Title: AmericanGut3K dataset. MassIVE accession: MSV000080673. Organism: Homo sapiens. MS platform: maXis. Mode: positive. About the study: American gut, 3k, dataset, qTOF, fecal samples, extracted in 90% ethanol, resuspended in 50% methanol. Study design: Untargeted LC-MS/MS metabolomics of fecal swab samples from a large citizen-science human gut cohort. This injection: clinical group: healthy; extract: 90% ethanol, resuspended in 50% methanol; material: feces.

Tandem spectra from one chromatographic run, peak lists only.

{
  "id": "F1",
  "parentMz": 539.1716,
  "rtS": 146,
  "mass": [89.0605, 135.0189, 160.9910, 203.1834, 239.0856, 247.9966, 335.0700, 337.1199, 414.7953, 419.2250, 439.1254, 441.1151, 448.8006, 506.2296, 514.3177, 514.6628, 537.1956, 539.1727],
  "intensity": [813, 1084, 813, 867, 759, 867, 948, 813, 840, 2032, 975, 894, 1382, 894, 1057, 813, 894, 9999]
}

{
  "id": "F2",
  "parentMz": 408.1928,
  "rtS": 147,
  "mass": [115.9603, 136.1189, 145.9572, 149.1274, 207.1019, 236.8379, 275.1020, 285.9067, 305.1711, 321.2254, 341.2389, 346.0289, 349.1983, 363.1633, 364.9643, 385.1802, 406.1937, 408.1908],
  "intensity": [1094, 906, 1000, 875, 968, 750, 906, 875, 875, 781, 1031, 750, 875, 4686, 844, 1219, 1187, 9999]
}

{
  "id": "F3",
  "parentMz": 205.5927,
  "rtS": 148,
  "mass": [81.0340, 117.0385, 118.9974, 126.0459, 135.0482, 138.0403, 139.0508, 145.0166, 156.0118, 161.0404, 161.0653, 163.0254, 174.0811, 181.0019, 183.0777, 184.0771, 189.0484, 203.7697],
  "intensity": [657, 609, 689, 545, 641, 529, 3959, 1811, 737, 929, 5062, 1570, 545, 849, 9999, 737, 3189, 545]
}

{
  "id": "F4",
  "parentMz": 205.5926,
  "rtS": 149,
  "mass": [100.9899, 127.0050, 137.0119, 139.0522, 145.0163, 148.0587, 155.9669, 156.0074, 161.0656, 162.0290, 163.0266, 171.9810, 177.0533, 181.0411, 183.0775, 184.0742, 189.0418, 190.0443],
  "intensity": [334, 557, 415, 2653, 1387, 1053, 334, 435, 7693, 466, 709, 344, 375, 749, 9999, 425, 1032, 385]
}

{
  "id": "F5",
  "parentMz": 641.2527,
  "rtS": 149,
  "mass": [89.0602, 133.0856, 134.0921, 156.0105, 158.0079, 175.0952, 177.1122, 221.1398, 239.1456, 271.0308, 272.0329, 283.1751, 327.1982, 371.2268, 372.2281, 373.2323],
  "intensity": [1993, 2619, 203, 1333, 108, 181, 1118, 142, 113, 1473, 202, 315, 154, 9999, 1625, 388]
}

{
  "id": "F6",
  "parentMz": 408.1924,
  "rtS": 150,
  "mass": [349.1830, 350.1872, 408.1924],
  "intensity": [5113, 1057, 9999]
}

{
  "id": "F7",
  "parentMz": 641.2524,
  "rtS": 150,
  "mass": [89.0594, 131.0665, 133.0856, 134.0898, 156.0105, 157.0142, 177.1127, 178.1182, 221.1384, 265.1656, 271.0305, 272.0334, 283.1743, 327.2022, 371.1646, 371.2267, 372.2283, 373.2333],
  "intensity": [1473, 136, 2287, 198, 1171, 188, 881, 152, 424, 157, 976, 242, 223, 271, 136, 9999, 1572, 493]
}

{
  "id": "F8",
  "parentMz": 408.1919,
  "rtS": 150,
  "mass": [349.1833, 350.1870, 408.1920],
  "intensity": [5030, 963, 9999]
}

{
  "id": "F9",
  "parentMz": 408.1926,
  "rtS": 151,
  "mass": [349.1833, 350.1864, 408.1912],
  "intensity": [5208, 678, 9999]
}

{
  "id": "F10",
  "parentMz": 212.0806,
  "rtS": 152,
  "mass": [97.9259, 104.0295, 126.0468, 130.0479, 139.0518, 145.0221, 146.0409, 148.0565, 152.0616, 159.0443, 161.0638, 168.0537, 174.0694, 183.0775, 189.0407, 190.0580, 195.0914, 212.0812],
  "intensity": [430, 323, 684, 528, 2356, 283, 391, 489, 782, 352, 3088, 381, 499, 2405, 371, 303, 332, 9999]
}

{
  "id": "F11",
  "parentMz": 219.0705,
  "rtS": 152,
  "mass": [120.0241, 121.0984, 136.9325, 138.0362, 139.0508, 146.0405, 147.0496, 155.1882, 159.0468, 161.0661, 168.0528, 177.0063, 181.0632, 182.0591, 190.0689, 196.0700, 207.0511, 219.0711],
  "intensity": [337, 397, 277, 951, 1444, 1179, 385, 421, 734, 1997, 4067, 361, 806, 409, 1203, 770, 614, 9999]
}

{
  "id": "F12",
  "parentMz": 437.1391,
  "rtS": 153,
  "mass": [183.0044, 195.0487, 203.0619, 207.0567, 213.1284, 233.0705, 247.0833, 261.9819, 263.7517, 288.8441, 336.1413, 375.8661, 379.1316, 419.1986, 420.0648, 420.1332, 435.2209, 437.1386],
  "intensity": [329, 316, 671, 342, 395, 487, 539, 434, 487, 329, 329, 355, 579, 368, 316, 421, 1566, 9999]
}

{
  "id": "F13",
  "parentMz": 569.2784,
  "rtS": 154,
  "mass": [188.9041, 259.9446, 308.0814, 388.8864, 403.1112, 407.0330, 437.2406, 439.1267, 451.1977, 464.3495, 481.2605, 482.2569, 497.2370, 500.9756, 516.0108, 540.0190, 549.2619, 569.2779],
  "intensity": [467, 818, 467, 451, 501, 518, 1553, 484, 551, 618, 1903, 451, 501, 601, 451, 518, 734, 9999]
}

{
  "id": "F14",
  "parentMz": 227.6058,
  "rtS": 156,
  "mass": [75.0433, 100.9923, 139.0523, 145.0176, 160.0555, 161.0656, 163.0291, 174.0743, 181.0386, 183.0773, 184.0788, 189.0434, 196.0854, 205.0907, 207.0519, 208.0600, 217.0997, 218.0998],
  "intensity": [539, 370, 2037, 2807, 669, 4863, 2096, 1069, 1019, 7479, 739, 3654, 829, 9999, 3834, 619, 559, 649]
}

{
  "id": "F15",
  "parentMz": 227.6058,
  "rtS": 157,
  "mass": [137.9453, 139.0516, 145.0172, 147.0559, 153.9056, 161.0644, 163.0292, 174.0706, 181.0412, 182.9604, 183.0777, 186.9576, 189.0450, 196.0879, 205.0356, 205.0910, 207.0536, 209.9876],
  "intensity": [494, 1506, 2025, 582, 494, 5457, 3570, 1291, 759, 532, 5634, 443, 2469, 494, 684, 9999, 3355, 456]
}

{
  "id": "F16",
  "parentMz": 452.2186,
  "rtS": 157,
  "mass": [393.2090, 394.2122, 452.2183],
  "intensity": [5843, 953, 9999]
}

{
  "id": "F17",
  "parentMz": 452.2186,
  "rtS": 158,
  "mass": [393.2103, 394.2123, 452.2184],
  "intensity": [4495, 668, 9999]
}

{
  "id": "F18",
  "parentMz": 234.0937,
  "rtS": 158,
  "mass": [86.9435, 126.0419, 127.0422, 133.0154, 139.0532, 145.0161, 152.0574, 161.0634, 163.0261, 168.0537, 173.0722, 174.0721, 183.0769, 189.0420, 203.0728, 205.0904, 207.0546, 234.0930],
  "intensity": [402, 370, 307, 370, 1071, 622, 622, 2810, 528, 331, 315, 771, 2417, 378, 763, 2898, 654, 9999]
}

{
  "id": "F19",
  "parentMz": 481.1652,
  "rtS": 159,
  "mass": [177.0403, 189.0431, 190.0459, 207.0479, 233.0435, 233.0674, 247.0820, 265.0946, 292.0696, 379.1658, 401.3005, 417.2038, 423.1526, 424.1658, 437.1738, 479.1607, 479.2478, 481.1656],
  "intensity": [413, 496, 165, 298, 154, 562, 182, 270, 171, 220, 193, 193, 1075, 165, 254, 182, 386, 9999]
}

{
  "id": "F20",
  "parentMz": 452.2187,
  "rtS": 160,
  "mass": [238.0213, 277.0940, 363.1662, 375.3211, 393.2090, 394.2062, 395.2246, 414.2484, 419.6711, 421.0577, 452.2164],
  "intensity": [265, 234, 219, 250, 5737, 673, 318, 272, 257, 219, 9999]
}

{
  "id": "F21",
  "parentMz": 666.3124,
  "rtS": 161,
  "mass": [144.0519, 178.0228, 253.9057, 259.0779, 307.0258, 439.0190, 481.2645, 504.3230, 551.3026, 569.3127, 570.0153, 570.3260, 570.8663, 622.0340, 623.0215, 645.2562, 647.3060, 663.3065],
  "intensity": [921, 888, 1184, 921, 888, 1118, 987, 1448, 1514, 9999, 1250, 2500, 1053, 1118, 888, 954, 1020, 1283]
}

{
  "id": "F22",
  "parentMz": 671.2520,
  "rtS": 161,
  "mass": [241.1060, 323.2563, 369.1039, 371.0016, 397.8264, 424.2819, 457.0881, 493.9311, 508.2140, 542.9156, 551.3094, 552.3105, 557.0206, 571.3077, 608.1110, 650.9919, 658.3726, 671.2544],
  "intensity": [1045, 1102, 763, 1074, 847, 706, 876, 621, 593, 593, 2062, 649, 593, 904, 678, 876, 847, 9999]
}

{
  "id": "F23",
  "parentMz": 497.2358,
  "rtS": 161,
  "mass": [171.0411, 192.8856, 233.0654, 249.0396, 255.0636, 303.0158, 314.0815, 374.1466, 378.4258, 380.3341, 381.1890, 393.2102, 407.6684, 408.1758, 451.1698, 451.2103, 495.2399, 497.2366],
  "intensity": [95, 82, 113, 82, 92, 69, 97, 89, 72, 105, 82, 171, 77, 82, 74, 115, 4367, 9999]
}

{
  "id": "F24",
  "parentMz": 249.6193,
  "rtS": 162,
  "mass": [89.0590, 126.0444, 139.0515, 145.0194, 152.0620, 161.0643, 163.0269, 174.0712, 181.0348, 183.0776, 189.0423, 196.0856, 205.0918, 207.0547, 227.1048, 228.1035, 233.0707, 234.0714],
  "intensity": [486, 577, 832, 1781, 651, 3478, 1426, 602, 618, 1887, 2777, 634, 5043, 4427, 9999, 396, 4344, 808]
}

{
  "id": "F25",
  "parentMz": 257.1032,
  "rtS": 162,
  "mass": [89.0594, 106.9505, 133.9794, 138.0344, 146.0412, 147.0370, 148.0435, 178.9981, 182.0604, 204.0716, 205.0154, 205.0949, 212.0912, 231.0300, 235.0925, 249.0155, 249.0445, 257.1031],
  "intensity": [1014, 630, 584, 2335, 829, 3364, 1321, 737, 3103, 1752, 1720, 584, 522, 522, 1859, 752, 1720, 9999]
}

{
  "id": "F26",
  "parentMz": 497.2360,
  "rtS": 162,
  "mass": [275.1029, 393.2121, 437.2333, 438.2419, 495.2402, 497.2365],
  "intensity": [122, 101, 741, 115, 9999, 9843]
}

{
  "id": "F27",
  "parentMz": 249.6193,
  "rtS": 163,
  "mass": [89.0616, 139.0521, 143.0011, 145.0182, 148.0548, 152.0594, 161.0643, 163.0280, 174.0741, 183.0789, 189.0421, 196.0872, 205.0911, 207.0520, 218.0986, 225.0659, 227.1042, 233.0688],
  "intensity": [634, 1097, 496, 1665, 477, 653, 2665, 1887, 1247, 2351, 2554, 1234, 3102, 2925, 588, 758, 9999, 4643]
}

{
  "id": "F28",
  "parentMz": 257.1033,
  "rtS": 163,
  "mass": [89.0617, 90.0654, 138.0331, 147.0355, 160.0449, 161.0660, 176.9888, 178.9987, 182.0582, 204.0729, 205.0147, 207.0546, 226.0801, 235.0911, 248.0419, 249.0406, 250.0456, 257.1041],
  "intensity": [798, 779, 2490, 6445, 4411, 1767, 665, 1406, 2851, 2756, 1711, 931, 1178, 1064, 950, 1236, 1008, 9999]
}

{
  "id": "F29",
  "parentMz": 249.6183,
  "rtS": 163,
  "mass": [89.0608, 139.0534, 144.8142, 145.0170, 161.0645, 163.0314, 171.0506, 173.0773, 183.0770, 189.0449, 205.0905, 207.0544, 208.0616, 209.9345, 218.0993, 227.1039, 233.0663, 234.0728],
  "intensity": [1671, 1237, 867, 4772, 4492, 2104, 737, 781, 3535, 2776, 4447, 6574, 824, 846, 867, 9999, 3688, 1214]
}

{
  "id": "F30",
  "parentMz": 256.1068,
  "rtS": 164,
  "mass": [126.0411, 145.0180, 146.0406, 147.0402, 159.0481, 160.0337, 161.0667, 168.0569, 174.0719, 181.0647, 183.0765, 189.0410, 204.0676, 205.0180, 205.0915, 227.1039, 251.0820, 256.1055],
  "intensity": [281, 396, 856, 439, 698, 367, 863, 288, 576, 331, 1367, 316, 309, 396, 2259, 712, 360, 9999]
}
